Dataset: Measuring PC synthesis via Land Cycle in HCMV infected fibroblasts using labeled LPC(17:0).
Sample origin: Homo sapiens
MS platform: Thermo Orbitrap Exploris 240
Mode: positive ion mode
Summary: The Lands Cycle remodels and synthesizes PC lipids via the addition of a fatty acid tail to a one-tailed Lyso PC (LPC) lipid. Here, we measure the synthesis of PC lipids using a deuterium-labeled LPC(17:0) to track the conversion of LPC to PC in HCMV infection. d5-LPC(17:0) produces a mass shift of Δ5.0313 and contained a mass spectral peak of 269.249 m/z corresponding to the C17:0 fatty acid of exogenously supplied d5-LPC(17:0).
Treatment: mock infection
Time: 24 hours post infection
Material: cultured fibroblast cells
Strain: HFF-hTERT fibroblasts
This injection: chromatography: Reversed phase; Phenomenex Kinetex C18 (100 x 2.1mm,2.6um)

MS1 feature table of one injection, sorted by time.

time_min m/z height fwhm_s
5.90 302.305 5.5e4 34
5.90 481.254 5.4e4 6
5.90 509.504 5.3e4 7
5.90 454.374 5.3e4 30
5.90 650.439 5.1e4 16
5.90 704.515 4.9e4 7
5.91 472.436 4.3e5 5
5.91 259.190 1.9e5 4
5.91 425.324 1.1e5 7
5.91 423.324 9.5e4 6
5.91 783.573 6.0e4 4
5.91 504.462 5.8e4 9
5.91 409.162 5.4e4 69
5.91 386.272 5.3e4 25
5.91 481.350 4.8e4 11
5.91 819.558 4.7e4 4
5.92 393.297 3.4e5 4
5.92 401.341 3.2e5 6
5.92 383.331 1.2e5 6
5.92 458.420 9.9e4 4
5.92 1356.800 9.4e4 3
5.92 546.488 9.2e4 20
5.92 814.603 8.3e4 5
5.92 1378.782 8.0e4 3
5.92 384.334 6.1e4 3
5.92 502.462 5.9e4 4
5.92 420.368 4.7e4 7
5.94 345.336 3.8e5 3
5.94 571.397 2.6e5 5
5.94 776.231 2.0e5 6
5.94 476.394 1.4e5 10
5.94 490.316 1.2e5 21
5.94 757.594 8.9e4 3
5.94 443.290 7.8e4 7
5.94 430.389 7.3e4 8
5.94 402.358 5.3e4 7
5.94 562.483 5.0e4 20
5.94 560.488 4.9e4 10
5.94 433.298 4.8e4 9
5.95 762.564 1.7e5 7
5.95 369.351 1.1e5 3
5.95 795.666 1.0e5 6
5.95 566.441 7.6e4 3
5.95 760.607 7.5e4 5
5.95 642.210 5.4e4 11
5.95 835.237 4.5e4 11
5.96 1197.683 2.2e5 3
5.96 599.346 8.0e4 3
5.96 1179.717 5.8e4 7
6.01 884.542 1.8e5 5
6.01 962.676 1.5e5 5
6.01 967.632 1.4e5 6
6.01 889.498 1.1e5 5
6.02 409.329 1.9e5 4
6.02 254.284 1.4e5 14
6.02 853.708 1.4e5 5
6.02 369.336 1.1e5 4
6.02 527.188 7.3e4 6
6.02 387.347 7.2e4 4
6.03 547.520 2.2e5 4
6.03 459.201 1.2e5 5
6.03 593.597 1.2e5 6
6.03 385.347 8.3e4 7
6.03 329.243 6.5e4 5
6.03 323.225 6.4e4 4
6.03 467.221 6.4e4 7
6.03 405.300 6.1e4 20
6.03 254.248 5.9e4 6
6.03 212.201 5.7e4 19
6.05 878.779 2.6e5 3
6.05 303.304 2.6e5 5
6.05 621.629 1.4e5 4
6.05 953.704 1.2e5 8
6.05 376.298 1.2e5 4
6.05 750.599 1.1e5 5
6.05 425.446 1.1e5 5
6.05 383.283 1.0e5 6
6.05 497.381 9.5e4 15
6.05 391.213 8.1e4 5
6.05 431.290 7.3e4 7
6.05 466.235 6.7e4 4
6.05 792.574 5.8e4 10
6.05 816.574 5.3e4 4
6.05 746.532 5.2e4 24
6.05 296.295 5.0e4 5
6.05 433.250 4.9e4 19
6.06 579.402 4.2e5 7
6.06 489.313 3.5e5 20
6.06 640.551 1.8e5 7
6.06 585.483 1.3e5 7
6.06 282.279 1.1e5 5
6.06 824.542 8.7e4 6
6.06 453.225 8.4e4 55
6.06 648.405 8.2e4 6
6.06 469.220 6.7e4 23
6.06 829.498 6.0e4 5
6.06 772.548 5.9e4 21
6.06 523.300 5.9e4 4
6.06 702.399 5.0e4 5
6.07 600.520 5.5e5 7
6.07 425.362 4.7e5 7
6.07 606.449 1.4e5 9
6.07 541.446 1.4e5 7
6.07 492.389 1.2e5 7
6.07 631.415 1.2e5 6
6.07 911.749 9.9e4 5
6.07 748.548 9.4e4 12
6.07 367.336 6.4e4 6
6.07 448.269 6.4e4 12
6.07 886.555 5.1e4 13
6.07 426.342 5.0e4 5
6.07 793.577 5.0e4 5
6.09 425.339 1.0e5 6
6.09 338.284 6.6e4 26
6.09 891.512 5.1e4 8
6.10 1167.735 3.1e5 4
6.10 1189.717 2.3e5 3
6.10 1022.661 7.8e4 5
6.10 760.548 5.3e4 21
6.10 1211.700 4.6e4 3
6.11 776.579 2.6e5 9
6.11 673.527 1.1e5 8
6.11 498.400 7.7e4 41
6.11 969.791 5.7e4 4
6.13 490.410 8.5e4 9
6.13 812.542 7.8e4 5
6.13 650.475 6.4e4 5
6.13 764.543 5.6e4 6
6.13 817.498 5.4e4 6
6.13 818.590 5.1e4 23
6.13 576.417 4.9e4 13
6.14 790.595 1.1e5 12
6.14 769.498 8.4e4 5
6.14 399.264 5.7e4 3
6.16 719.569 1.1e5 7
6.16 518.405 6.4e4 9
6.17 934.639 2.2e5 7
6.17 514.387 7.1e4 8
6.17 532.436 5.4e4 9
6.18 1227.757 3.0e5 4
6.18 1249.739 2.6e5 4
6.18 1244.784 8.4e4 4
6.18 273.091 7.4e4 9
6.20 1169.751 1.6e5 3
6.20 774.564 1.3e5 21
6.20 1191.733 9.1e4 4
6.20 679.598 9.1e4 6
6.20 326.342 5.0e4 4
6.21 520.436 5.2e5 17
6.21 843.513 4.9e5 5
6.21 341.269 2.5e5 17
6.21 865.495 2.1e5 5
6.21 850.250 2.0e5 4
6.21 821.532 1.8e5 5
6.21 385.274 8.9e4 8
6.21 544.457 8.7e4 16
6.21 803.521 8.0e4 7
6.21 757.498 5.8e4 5
6.21 933.483 4.8e4 5
6.22 508.369 1.4e5 16
6.22 478.410 1.0e5 5
6.22 676.491 9.2e4 11
6.22 226.253 6.4e4 4
6.24 441.298 4.1e5 18
6.24 790.559 7.5e4 7
6.25 1040.672 1.8e5 4
6.25 1181.751 1.6e5 4
6.25 1062.653 9.7e4 4
6.25 1203.733 9.6e4 4
6.25 445.306 5.2e4 11
6.27 420.319 2.7e5 21
6.27 357.300 1.4e5 4
6.28 783.514 2.1e5 6
6.28 795.514 6.7e4 10
6.28 814.559 6.4e4 7
6.28 581.454 6.1e4 6
6.28 716.229 5.6e4 6
6.28 566.418 5.6e4 5
6.28 576.483 5.1e4 6
6.28 721.585 5.0e4 7
6.28 325.274 4.9e4 9
6.29 826.558 2.0e5 4
6.29 831.514 1.4e5 4
6.29 778.559 1.1e5 6
6.29 717.554 1.0e5 8
6.29 853.495 7.4e4 4
6.29 805.496 7.1e4 6
6.29 761.532 6.9e4 6
6.29 852.558 6.4e4 7
6.29 736.548 5.9e4 8
6.29 809.532 5.6e4 5
6.29 677.494 4.8e4 12
6.31 268.300 1.6e5 15
6.31 864.574 8.9e4 5
6.31 841.577 5.9e4 5
6.31 869.529 5.5e4 7
6.31 893.514 5.3e4 7
6.32 804.611 1.0e5 11
6.32 888.558 8.2e4 7
6.32 857.514 7.2e4 7
